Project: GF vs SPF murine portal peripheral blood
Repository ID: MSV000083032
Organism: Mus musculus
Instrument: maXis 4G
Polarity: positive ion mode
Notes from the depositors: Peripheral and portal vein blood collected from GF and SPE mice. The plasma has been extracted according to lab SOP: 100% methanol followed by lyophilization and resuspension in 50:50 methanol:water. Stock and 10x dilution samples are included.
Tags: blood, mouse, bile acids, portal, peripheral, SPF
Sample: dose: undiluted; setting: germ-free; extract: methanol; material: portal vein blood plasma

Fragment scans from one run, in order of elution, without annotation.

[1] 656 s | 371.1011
Peak m/z | intensity
:--- | :---
91.0583 | 19
95.0876 | 7
101.0622 | 9
109.1070 | 8
129.0574 | 7
130.0573 | 7
151.0222 | 8
166.1692 | 10
184.0741 | 7
190.9992 | 7
225.0420 | 7
241.1856 | 7
245.0473 | 6
266.9988 | 26
267.9932 | 9
268.9774 | 33
283.0280 | 15
285.0107 | 36
299.0629 | 15
355.0714 | 100
356.0736 | 37
357.0589 | 14

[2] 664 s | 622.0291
Peak m/z | intensity
:--- | :---
184.0743 | 10
205.1048 | 3
227.9280 | 3
229.9214 | 3
248.9228 | 3
250.9167 | 3
289.9450 | 3
290.9265 | 4
311.9459 | 7
331.9506 | 4
353.9467 | 3
415.9757 | 3
455.9882 | 3
475.9908 | 3
477.9889 | 3
504.3618 | 2
510.1890 | 4
539.9998 | 12
541.0016 | 2
558.0120 | 3
617.4666 | 2
622.0255 | 100

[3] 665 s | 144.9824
Peak m/z | intensity
:--- | :---
103.9575 | 19
121.9672 | 100
123.9654 | 8
131.9627 | 31
144.9825 | 27

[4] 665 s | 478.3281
Peak m/z | intensity
:--- | :---
123.0097 | 12
151.1091 | 11
155.0859 | 8
163.0163 | 22
177.0910 | 8
181.0271 | 19
182.0572 | 11
183.0159 | 8
184.0688 | 16
199.1400 | 11
210.9446 | 7
221.9756 | 10
242.0399 | 8
250.8973 | 10
313.0341 | 8
313.1954 | 12
329.0235 | 8
367.1950 | 10
373.0966 | 8
392.3128 | 7
431.7677 | 11
478.3292 | 100

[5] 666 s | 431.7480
Peak m/z | intensity
:--- | :---
81.0712 | 17
86.0964 | 38
140.9889 | 17
142.9995 | 12
163.0172 | 13
166.0622 | 18
181.0247 | 17
184.0752 | 100
184.9935 | 12
185.0811 | 15
189.0052 | 30
191.0011 | 18
219.0183 | 12
227.0512 | 15
229.0469 | 13
249.0406 | 13
275.0559 | 12
382.1720 | 41
383.1666 | 50
384.1722 | 23
385.1623 | 13
419.2591 | 37

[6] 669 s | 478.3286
Peak m/z | intensity
:--- | :---
86.0993 | 13
121.0132 | 8
123.1196 | 9
125.0007 | 14
135.1187 | 10
163.0159 | 13
199.1479 | 14
246.0421 | 11
293.0503 | 8
299.1079 | 10
304.2262 | 10
307.0968 | 8
309.2764 | 10
332.2172 | 9
378.1550 | 8
419.2514 | 8
421.1505 | 10
424.1673 | 15
437.3076 | 16
470.3299 | 11
475.4056 | 9
478.3283 | 100

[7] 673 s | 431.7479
Peak m/z | intensity
:--- | :---
86.0974 | 63
124.9999 | 22
129.0711 | 10
140.9862 | 10
153.9970 | 10
154.9986 | 11
163.0153 | 51
165.0209 | 10
176.9942 | 10
181.0173 | 14
184.0741 | 100
189.0091 | 30
191.0376 | 12
195.0298 | 16
203.0254 | 13
204.0066 | 10
211.0273 | 16
217.0290 | 10
275.0646 | 10
382.1722 | 31
383.1633 | 12
419.2552 | 13

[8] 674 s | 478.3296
Peak m/z | intensity
:--- | :---
86.0954 | 12
124.9977 | 19
156.0352 | 9
161.1324 | 17
163.0131 | 22
184.0738 | 9
201.0203 | 16
209.0884 | 17
213.1657 | 10
221.1202 | 13
255.0912 | 12
311.9947 | 15
315.0242 | 9
382.1660 | 9
391.3242 | 10
419.2606 | 12
420.2624 | 13
430.7556 | 16
450.2730 | 10
459.7570 | 9
462.2670 | 10
478.3295 | 100

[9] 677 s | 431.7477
Peak m/z | intensity
:--- | :---
86.0978 | 77
102.0920 | 13
124.9963 | 24
142.9801 | 13
143.0023 | 19
148.9894 | 14
153.9933 | 18
163.0149 | 35
177.0011 | 12
179.0397 | 12
184.0721 | 100
189.0064 | 21
192.9946 | 12
211.0290 | 27
215.0235 | 22
217.0129 | 12
233.0843 | 19
256.0802 | 14
382.1693 | 35
383.1680 | 21
384.1694 | 13
419.2550 | 28

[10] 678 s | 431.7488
Peak m/z | intensity
:--- | :---
86.0976 | 75
95.0867 | 20
125.0013 | 62
142.9813 | 23
163.0164 | 72
167.0022 | 26
169.0163 | 20
170.9953 | 20
178.9975 | 27
184.0744 | 100
185.0097 | 19
191.0003 | 30
197.0099 | 21
203.0009 | 21
205.0121 | 29
205.0502 | 19
213.0212 | 21
217.0248 | 34
249.0409 | 20
382.1704 | 53
383.1719 | 19
419.2507 | 39

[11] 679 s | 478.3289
Peak m/z | intensity
:--- | :---
83.0873 | 5
86.0961 | 8
113.1325 | 7
155.0877 | 7
167.0634 | 11
184.0776 | 9
195.0715 | 11
208.0645 | 6
226.2501 | 6
230.1428 | 6
251.0482 | 5
256.8914 | 6
267.2513 | 5
277.0143 | 7
315.0175 | 16
419.2617 | 15
420.2523 | 10
428.2488 | 15
429.0941 | 7
448.2786 | 7
476.3972 | 12
478.3271 | 100

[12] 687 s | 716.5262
Peak m/z | intensity
:--- | :---
95.0855 | 3
125.0003 | 7
184.0741 | 100
185.0790 | 5
239.2375 | 3
282.2799 | 4
337.2744 | 4
575.5049 | 77
576.5071 | 27
577.5153 | 8

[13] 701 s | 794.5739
Peak m/z | intensity
:--- | :---
86.0980 | 4
125.0005 | 7
184.0740 | 100
185.0782 | 9
186.0786 | 3
790.5512 | 9
791.5539 | 5
792.5855 | 12
794.5717 | 12

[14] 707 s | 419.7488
Peak m/z | intensity
:--- | :---
86.0978 | 77
122.9747 | 20
124.9991 | 47
153.9965 | 16
154.9987 | 19
163.0133 | 71
167.0003 | 24
168.9812 | 14
170.9760 | 17
178.9998 | 14
184.0738 | 100
184.9880 | 14
185.0130 | 17
215.0349 | 16
225.0184 | 19
229.0370 | 33
231.0326 | 15
263.0587 | 18
265.0784 | 15
358.1719 | 37
361.1671 | 34
362.1727 | 18

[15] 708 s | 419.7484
Peak m/z | intensity
:--- | :---
86.0971 | 75
125.0016 | 21
140.9859 | 19
163.0155 | 38
168.9772 | 13
176.9857 | 11
184.0736 | 100
185.0105 | 26
189.0061 | 20
197.0145 | 10
199.0290 | 9
203.0215 | 10
211.0298 | 21
223.0296 | 10
229.0375 | 25
237.0362 | 12
251.0431 | 10
263.0559 | 15
265.0768 | 11
358.1722 | 27
361.1701 | 50
364.1651 | 14

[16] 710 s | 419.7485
Peak m/z | intensity
:--- | :---
86.0979 | 42
125.0010 | 48
163.0162 | 32
167.0050 | 18
169.0153 | 21
174.9893 | 18
181.0227 | 17
183.0039 | 17
184.0738 | 100
189.0056 | 25
190.9996 | 15
203.0210 | 18
211.0255 | 20
223.0268 | 21
225.0402 | 18
229.0371 | 17
241.0363 | 16
263.0576 | 21
358.1706 | 36
359.1758 | 23
361.1696 | 57
363.1627 | 31

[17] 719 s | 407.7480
Peak m/z | intensity
:--- | :---
83.0866 | 19
86.0973 | 59
125.0005 | 63
131.0003 | 24
157.0167 | 20
163.0165 | 27
166.0635 | 29
167.0106 | 24
167.0361 | 17
170.9940 | 21
174.9905 | 21
181.0519 | 24
184.0773 | 59
201.0013 | 22
213.0166 | 22
225.0428 | 21
272.9875 | 17
334.1677 | 34
337.1694 | 100
338.1726 | 25
339.1670 | 22
407.7498 | 23

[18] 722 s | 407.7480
Peak m/z | intensity
:--- | :---
86.0974 | 59
112.9904 | 16
125.0001 | 45
140.9873 | 23
142.9835 | 15
157.0170 | 28
163.0168 | 37
169.0220 | 19
174.9921 | 24
181.0276 | 24
184.0748 | 62
184.9859 | 26
185.0113 | 19
189.0070 | 21
199.0052 | 16
200.0266 | 17
203.0207 | 13
225.0455 | 20
239.0612 | 25
337.1689 | 100
338.1607 | 16
339.1772 | 16

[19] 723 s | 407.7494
Peak m/z | intensity
:--- | :---
86.0976 | 88
124.9998 | 73
153.0199 | 14
163.0169 | 43
173.0245 | 15
174.9899 | 23
181.0283 | 25
184.0750 | 77
185.0133 | 34
189.0075 | 28
199.0309 | 16
209.0110 | 17
209.0876 | 14
225.0413 | 22
229.0340 | 16
258.0035 | 21
334.1725 | 22
335.1576 | 18
337.1708 | 100
338.1660 | 19
339.1610 | 47
341.1629 | 12

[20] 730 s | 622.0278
Peak m/z | intensity
:--- | :---
87.0630 | 5
125.9933 | 3
146.9660 | 4
184.0725 | 13
227.9306 | 7
245.9299 | 3
251.9153 | 6
269.9366 | 5
270.9228 | 3
290.0094 | 3
295.9425 | 3
304.9417 | 4
334.9558 | 3
349.9618 | 4
389.1926 | 4
393.0295 | 5
413.9775 | 5
463.5345 | 3
475.9970 | 4
478.9492 | 4
540.0097 | 15
622.0266 | 100

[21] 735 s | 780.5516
Peak m/z | intensity
:--- | :---
86.0974 | 6
125.0008 | 7
146.9826 | 17
184.0743 | 100
185.0775 | 6
575.5030 | 5
597.4850 | 6
721.4805 | 5
776.5762 | 3
780.5519 | 53

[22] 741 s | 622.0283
Peak m/z | intensity
:--- | :---
152.1183 | 3
174.9657 | 3
184.0751 | 4
210.9206 | 3
225.9269 | 3
226.9728 | 3
228.9131 | 3
254.8969 | 3
269.9352 | 6
270.9346 | 3
274.9323 | 3
290.9265 | 4
293.2132 | 3
331.9611 | 7
455.9805 | 3
475.9866 | 3
477.9909 | 6
539.9984 | 10
541.0236 | 3
558.0240 | 4
619.4200 | 3
622.0305 | 100

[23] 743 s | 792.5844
Peak m/z | intensity
:--- | :---
86.0973 | 4
125.0000 | 9
184.0741 | 100
185.0768 | 7
651.5354 | 10
652.5372 | 6
788.6104 | 7
789.6167 | 4
792.5900 | 18

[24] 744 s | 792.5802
Peak m/z | intensity
:--- | :---
86.0978 | 3
125.0008 | 7
184.0740 | 100
185.0779 | 10
651.5350 | 21
652.5370 | 11
788.6108 | 8
789.6154 | 6
792.5882 | 23

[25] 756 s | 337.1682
Peak m/z | intensity
:--- | :---
85.1002 | 29
88.0801 | 55
95.0838 | 28
97.1017 | 100
100.0767 | 36
114.0911 | 26
121.1026 | 61
123.1159 | 26
153.0213 | 26
163.1459 | 38
173.8207 | 30
175.0002 | 26
179.0220 | 35
212.2355 | 29
239.0567 | 26
239.2560 | 29
240.2398 | 27
249.1175 | 28
270.2812 | 37
318.2037 | 30
321.3160 | 51
322.3290 | 28

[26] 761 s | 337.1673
Peak m/z | intensity
:--- | :---
83.0872 | 48
93.0687 | 17
95.0853 | 15
97.1071 | 21
121.1026 | 17
125.1217 | 16
128.1099 | 30
139.1141 | 18
141.1269 | 14
142.1050 | 21
142.1259 | 18
153.1635 | 15
183.1738 | 17
184.9852 | 28
185.1990 | 22
198.9861 | 18
199.0416 | 25
212.2038 | 15
229.0419 | 19
303.3048 | 26
321.3165 | 100
335.1515 | 15

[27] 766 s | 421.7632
Peak m/z | intensity
:--- | :---
86.0969 | 33
125.0008 | 30
140.9843 | 17
143.0010 | 12
152.9973 | 11
163.0141 | 20
181.0253 | 14
181.0546 | 20
184.0730 | 79
185.0088 | 14
189.0052 | 16
199.0323 | 13
201.0091 | 12
225.0480 | 25
239.0537 | 12
333.1358 | 17
334.1640 | 11
337.1692 | 100
338.1695 | 12
339.1624 | 19
341.1774 | 11
421.7652 | 18

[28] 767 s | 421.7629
Peak m/z | intensity
:--- | :---
86.1011 | 17
97.1033 | 10
124.9966 | 12
130.9980 | 22
163.0169 | 14
165.0198 | 16
167.0001 | 15
170.9974 | 13
176.9848 | 15
181.0272 | 11
182.9950 | 12
184.0722 | 42
184.9898 | 14
189.0103 | 25
191.0023 | 12
198.9997 | 11
217.0207 | 13
237.0958 | 11
243.0516 | 16
337.1680 | 100
338.1709 | 15
339.1589 | 43

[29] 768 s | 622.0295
Peak m/z | intensity
:--- | :---
184.0743 | 11
184.9676 | 6
227.9249 | 8
243.9377 | 4
245.9425 | 5
250.9100 | 5
254.9205 | 4
267.9414 | 5
292.9211 | 4
293.2248 | 7
313.2831 | 5
367.2513 | 8
413.9679 | 4
455.9757 | 7
467.3730 | 4
477.9756 | 4
540.0013 | 6
559.0212 | 6
605.4758 | 12
619.4053 | 5
620.4061 | 5
622.0265 | 100

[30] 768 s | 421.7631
Peak m/z | intensity
:--- | :---
86.0978 | 26
124.9986 | 21
155.0177 | 11
159.0126 | 13
163.0149 | 31
170.9952 | 10
174.9951 | 9
181.0307 | 18
184.0714 | 46
185.0091 | 18
189.0063 | 28
203.0209 | 11
211.0300 | 11
213.0021 | 17
217.0321 | 10
225.0431 | 9
335.1541 | 17
337.1661 | 100
338.1655 | 18
339.1677 | 16
340.1679 | 8
341.1597 | 10

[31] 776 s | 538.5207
Peak m/z | intensity
:--- | :---
252.2708 | 11
264.2689 | 100
265.2698 | 20
266.2876 | 5
282.2769 | 16
489.8049 | 4
502.4893 | 4
503.5087 | 3
520.5101 | 49
521.5108 | 13
522.5115 | 7

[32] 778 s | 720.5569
Peak m/z | intensity
:--- | :---
86.0988 | 3
95.0853 | 4
125.0001 | 10
184.0740 | 100
185.0759 | 6
577.5282 | 11
578.5195 | 3
718.5573 | 3
720.5539 | 27

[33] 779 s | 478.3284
Peak m/z | intensity
:--- | :---
86.0962 | 59
121.0157 | 71
123.0394 | 46
132.0090 | 32
164.9641 | 61
181.0287 | 73
184.0783 | 61
187.1372 | 66
191.0635 | 50
227.0040 | 100
240.1253 | 61
265.9463 | 55
337.2703 | 38
394.1173 | 71
394.2281 | 30
419.2729 | 45

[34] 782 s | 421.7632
Peak m/z | intensity
:--- | :---
86.0971 | 18
125.0017 | 19
163.0154 | 26
174.9918 | 23
184.0752 | 55
184.9843 | 14
185.0110 | 23
189.0077 | 21
191.0374 | 11
195.0692 | 13
199.0063 | 11
205.0223 | 11
213.0419 | 12
225.0449 | 16
239.0580 | 16
253.0708 | 12
335.1527 | 12
337.1675 | 100
338.1739 | 29
339.1635 | 26
340.1647 | 16
421.7571 | 27

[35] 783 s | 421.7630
Peak m/z | intensity
:--- | :---
86.0977 | 94
124.9991 | 52
140.9842 | 29
152.9946 | 34
163.0169 | 75
165.0220 | 30
183.0282 | 26
184.0730 | 98
186.9892 | 24
189.0038 | 41
199.0031 | 47
199.0303 | 32
213.0443 | 32
225.0430 | 35
239.0582 | 29
240.1017 | 33
267.0866 | 37
334.1743 | 27
337.1661 | 100
338.1753 | 24
339.1656 | 57
340.1651 | 27

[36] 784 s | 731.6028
Peak m/z | intensity
:--- | :---
125.0000 | 7
184.0740 | 100
185.0771 | 7
589.5529 | 8
590.5544 | 6
729.5013 | 4
731.6014 | 17

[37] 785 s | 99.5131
Peak m/z | intensity
:--- | :---
79.0002 | 19
83.9952 | 4
88.0050 | 39
89.0043 | 14
97.0106 | 100
97.0455 | 4
98.0086 | 15

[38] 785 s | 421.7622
Peak m/z | intensity
:--- | :---
86.0968 | 19
125.0011 | 16
131.0005 | 11
140.9870 | 15
163.0156 | 36
170.9945 | 12
174.9910 | 22
181.0257 | 16
184.0755 | 68
184.9832 | 11
185.0121 | 23
187.0033 | 15
189.0069 | 25
199.0275 | 13
225.0430 | 15
267.0867 | 12
335.1505 | 13
337.1676 | 100
338.1663 | 15
339.1634 | 19
363.1851 | 12
421.7618 | 23

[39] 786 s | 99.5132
Peak m/z | intensity
:--- | :---
79.0008 | 15
79.9965 | 8
84.9473 | 4
86.9421 | 4
88.0049 | 51
89.0018 | 9
92.9481 | 8
97.0100 | 100
98.0070 | 31

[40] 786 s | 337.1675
Peak m/z | intensity
:--- | :---
111.0846 | 19
111.1212 | 15
152.8605 | 16
152.9929 | 22
159.0295 | 18
168.9923 | 16
196.1374 | 21
205.0524 | 16
208.9989 | 17
211.0815 | 20
212.1985 | 26
218.8751 | 26
225.0414 | 33
229.0408 | 18
237.2760 | 21
240.0651 | 18
276.8724 | 22
302.9104 | 16
316.1619 | 15
319.3107 | 26
335.2126 | 37
337.1694 | 100

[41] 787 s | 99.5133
Peak m/z | intensity
:--- | :---
76.9343 | 5
78.9995 | 21
79.9978 | 10
83.9982 | 14
84.9948 | 10
88.0059 | 92
89.0028 | 42
96.9807 | 5
97.0099 | 100
98.0100 | 37

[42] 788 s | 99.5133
Peak m/z | intensity
:--- | :---
78.9997 | 12
83.9970 | 3
88.0051 | 50
89.0023 | 18
97.0104 | 100
98.0086 | 28

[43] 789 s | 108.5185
Peak m/z | intensity
:--- | :---
78.9994 | 16
82.0747 | 10
88.0047 | 45
93.0018 | 14
94.0135 | 14
97.0110 | 100
98.0155 | 46
105.9926 | 5
106.0154 | 18
107.0057 | 18

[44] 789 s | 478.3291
Peak m/z | intensity
:--- | :---
86.0993 | 10
93.0700 | 12
98.9835 | 7
125.0032 | 18
142.9821 | 6
163.0163 | 13
181.0238 | 7
188.0123 | 7
205.0907 | 7
205.9975 | 6
243.0874 | 7
243.9272 | 7
265.0344 | 7
265.0708 | 6
266.9243 | 6
318.1872 | 6
328.2216 | 8
349.9731 | 6
381.9955 | 8
447.8532 | 8
473.1472 | 7
478.3262 | 100

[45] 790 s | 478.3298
Peak m/z | intensity
:--- | :---
83.0846 | 8
85.1054 | 9
86.0979 | 16
93.0621 | 10
95.0875 | 7
97.1013 | 10
124.9994 | 8
137.1400 | 7
163.0143 | 9
173.1404 | 10
183.0992 | 8
184.0818 | 15
195.0564 | 7
221.1535 | 7
282.0730 | 8
299.9570 | 7
338.0134 | 7
414.8585 | 9
419.2675 | 9
476.4012 | 10
476.7012 | 7
478.3279 | 100

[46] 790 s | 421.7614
Peak m/z | intensity
:--- | :---
86.0973 | 60
125.0004 | 34
140.9863 | 17
154.9988 | 17
157.0174 | 20
163.0139 | 34
170.9965 | 30
174.9911 | 19
184.0742 | 96
189.0036 | 33
191.0040 | 20
203.0208 | 17
213.0416 | 17
239.0604 | 20
267.0895 | 19
334.1722 | 22
337.1673 | 100
338.1699 | 19
339.1668 | 35
363.1842 | 40
364.1850 | 19
421.7602 | 35

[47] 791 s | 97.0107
Peak m/z | intensity
:--- | :---
88.0041 | 22
94.0131 | 10
97.0108 | 100

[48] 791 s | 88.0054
Peak m/z | intensity
:--- | :---
74.9973 | 75
78.9993 | 72
79.9991 | 63
88.0037 | 100

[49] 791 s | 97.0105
Peak m/z | intensity
:--- | :---
84.9511 | 5
88.0051 | 37
97.0101 | 100

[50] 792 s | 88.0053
Peak m/z | intensity
:--- | :---
76.0025 | 53
88.0051 | 100

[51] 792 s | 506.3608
Peak m/z | intensity
:--- | :---
81.0717 | 12
97.1021 | 13
149.0779 | 14
187.0048 | 15
232.9859 | 14
256.8527 | 14
294.8367 | 12
356.9473 | 12
364.0388 | 13
367.0859 | 12
417.1520 | 12
426.1609 | 15
434.0468 | 14
435.2717 | 17
436.0794 | 17
478.3307 | 16
483.1035 | 15
502.3234 | 27
503.1090 | 15
504.2648 | 13
504.3438 | 59
506.3571 | 100

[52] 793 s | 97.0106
Peak m/z | intensity
:--- | :---
84.9469 | 4
85.0105 | 22
88.0051 | 88
94.0097 | 13
97.0106 | 100

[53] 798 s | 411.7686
Peak m/z | intensity
:--- | :---
86.0968 | 21
118.9193 | 7
125.0027 | 12
162.9457 | 5
163.0119 | 7
184.0731 | 6
283.1199 | 6
295.1935 | 5
313.2031 | 5
319.1944 | 24
320.2023 | 9
331.2142 | 6
337.2054 | 100
338.2104 | 20
339.2204 | 6
345.2107 | 57
346.2143 | 18
355.2150 | 24
359.2480 | 10
363.2200 | 56
364.2230 | 10
411.7686 | 16

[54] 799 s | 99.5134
Peak m/z | intensity
:--- | :---
78.9995 | 21
79.0185 | 4
79.9983 | 6
83.9999 | 8
87.0048 | 23
87.0566 | 4
88.0049 | 94
89.0031 | 27
91.9912 | 6
96.0107 | 8
97.0113 | 100
98.0074 | 64

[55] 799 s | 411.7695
Peak m/z | intensity
:--- | :---
81.0719 | 5
85.1024 | 4
86.0983 | 28
124.9999 | 17
137.0014 | 5
163.0151 | 24
184.0768 | 9
313.2044 | 5
319.1935 | 31
320.1967 | 8
337.1621 | 5
337.2051 | 100
338.2070 | 18
339.2141 | 8
341.2626 | 4
343.1822 | 4
345.2108 | 83
346.2130 | 18
355.2173 | 17
363.2194 | 41
364.2301 | 12
411.7724 | 14

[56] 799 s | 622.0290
Peak m/z | intensity
:--- | :---
162.9617 | 2
176.9072 | 2
184.0752 | 3
210.9180 | 4
212.9164 | 5
225.9293 | 2
232.9193 | 3
246.9252 | 2
267.9413 | 3
270.9211 | 3
289.9423 | 3
291.9377 | 3
333.9532 | 3
393.9630 | 6
455.9916 | 4
475.9959 | 4
477.9906 | 4
539.7720 | 2
540.0089 | 10
558.0115 | 3
564.9684 | 2
622.0297 | 100

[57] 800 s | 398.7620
Peak m/z | intensity
:--- | :---
83.0854 | 7
86.0978 | 16
124.9997 | 11
146.9770 | 4
162.9476 | 4
163.0170 | 16
180.9599 | 7
184.0734 | 5
190.0562 | 4
308.9816 | 4
313.2101 | 8
319.1960 | 38
320.1988 | 9
321.2126 | 4
328.0494 | 4
331.2118 | 5
336.9895 | 4
337.2033 | 100
338.2100 | 37
339.2156 | 8
355.2169 | 11
357.2262 | 8

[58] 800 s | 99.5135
Peak m/z | intensity
:--- | :---
78.0016 | 13
79.0006 | 32
79.0187 | 4
84.0019 | 6
84.9957 | 5
87.0049 | 73
88.0060 | 65
89.0041 | 19
90.9505 | 8
96.0130 | 18
97.0102 | 100
98.0070 | 44

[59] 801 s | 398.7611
Peak m/z | intensity
:--- | :---
86.0974 | 14
163.0173 | 7
180.9572 | 4
295.1943 | 5
313.2023 | 3
319.1954 | 32
320.1983 | 13
331.2212 | 3
337.2054 | 100
338.2082 | 18
355.2130 | 17
398.7623 | 9

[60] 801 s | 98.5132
Peak m/z | intensity
:--- | :---
77.9997 | 19
79.0008 | 14
86.0047 | 3
87.0053 | 100
88.0049 | 26
89.0024 | 6
90.9473 | 3
95.0124 | 4
96.0105 | 53
97.0100 | 51
